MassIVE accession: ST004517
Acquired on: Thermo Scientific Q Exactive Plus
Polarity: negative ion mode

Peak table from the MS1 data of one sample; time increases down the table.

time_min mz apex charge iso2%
9.41 494.314 1.5e5 1 -
9.41 619.315 1.4e5 1 -
9.41 448.246 2.0e5 1 -
9.42 193.051 1.9e5 1 -
9.42 483.238 1.3e5 - -
9.43 385.094 4.5e5 1 3
9.44 432.243 5.1e5 1 3
9.44 438.262 1.0e5 1 -
9.45 445.191 4.5e5 1 -
9.45 234.114 2.3e5 1 -
9.45 287.057 1.4e5 1 -
9.45 167.108 1.1e5 - -
9.46 112.986 1.0e6 - -
9.46 665.268 1.2e5 1 -
9.47 283.062 2.3e5 1 -
9.47 674.282 1.4e5 1 -
9.47 528.265 1.3e5 1 -
9.47 342.172 1.2e5 - -
9.49 89.025 9.5e5 - -
9.49 611.286 5.5e5 1 9
9.49 657.291 2.7e5 1 -
9.49 590.327 2.4e5 - -
9.49 625.281 2.4e5 1 32
9.49 674.320 2.3e5 1 15
9.49 605.341 2.0e5 1 -
9.49 689.229 1.5e5 1 28
9.49 131.072 1.3e5 - -
9.51 201.114 7.5e5 1 -
9.51 649.309 3.9e5 1 11
9.51 427.180 3.5e5 1 -
9.51 764.375 3.2e5 1 -
9.51 429.196 1.5e5 1 -
9.51 1177.623 1.4e5 1 -
9.51 285.081 1.3e5 - -
9.51 530.280 1.2e5 1 -
9.53 273.171 2.0e5 - -
9.53 569.316 1.7e5 1 -
9.53 550.241 1.6e5 1 -
9.55 112.986 1.0e6 - -
9.55 650.284 2.3e5 - -
9.55 712.305 1.2e5 1 -
9.55 272.093 1.1e5 1 -
9.55 522.309 1.1e5 1 -
9.55 385.094 2.7e5 1 -
9.55 341.104 2.3e5 1 -
9.55 609.271 1.3e5 1 -
9.57 315.128 1.1e6 2 -
9.57 619.262 2.7e5 1 8
9.57 526.249 7.4e5 1 -
9.58 464.277 2.1e5 1 -
9.58 262.621 1.1e5 2 -
9.58 585.273 4.4e5 1 -
9.60 565.324 1.2e5 1 -
9.61 398.230 2.8e5 1 -
9.61 189.114 1.0e5 - -
9.62 549.236 5.6e5 1 8
9.64 271.167 1.2e5 1 -
9.64 499.329 4.2e5 1 6
9.64 693.335 2.7e5 1 8
9.64 569.316 2.2e5 1 -
9.64 529.340 1.5e5 1 -
9.66 487.238 2.8e5 1 -
9.66 413.255 2.0e5 1 -
9.66 511.329 1.9e5 1 -
9.66 146.966 5.3e5 - -
9.66 415.180 1.3e5 1 -
9.67 413.201 1.7e5 1 -
9.69 739.341 9.3e5 1 9
9.69 285.081 1.2e5 1 -
9.69 536.324 6.0e5 1 7
9.69 497.313 1.0e5 1 -
9.70 663.288 2.0e5 1 9
9.72 427.180 3.9e5 1 -
9.72 569.335 2.0e5 1 -
9.73 398.230 1.8e5 1 -
9.74 418.282 2.0e5 1 -
9.74 531.225 1.2e5 1 -
9.74 435.272 1.1e5 1 -
9.75 386.162 4.6e5 1 -
9.75 697.237 3.3e5 2 -
9.75 527.324 1.7e5 1 -
9.76 653.340 1.5e5 - -
9.77 491.287 3.3e5 1 5
9.77 737.361 2.2e5 1 7
9.77 565.323 1.2e5 1 -
9.77 301.203 2.8e5 1 -
9.78 307.073 1.6e5 1 -
9.80 513.344 3.4e5 1 6
9.81 783.390 9.7e5 1 11
9.81 453.287 3.8e5 1 -
9.81 526.249 3.5e5 1 -
9.81 262.621 1.4e5 2 -
9.82 343.083 1.5e5 1 -
9.83 464.302 5.6e5 1 6
9.83 568.288 4.3e5 1 5
9.83 499.329 2.2e5 1 -
9.83 707.314 1.9e5 1 -
9.83 452.303 1.7e5 1 -
9.83 545.280 1.7e5 1 -
9.83 327.218 1.2e5 1 -
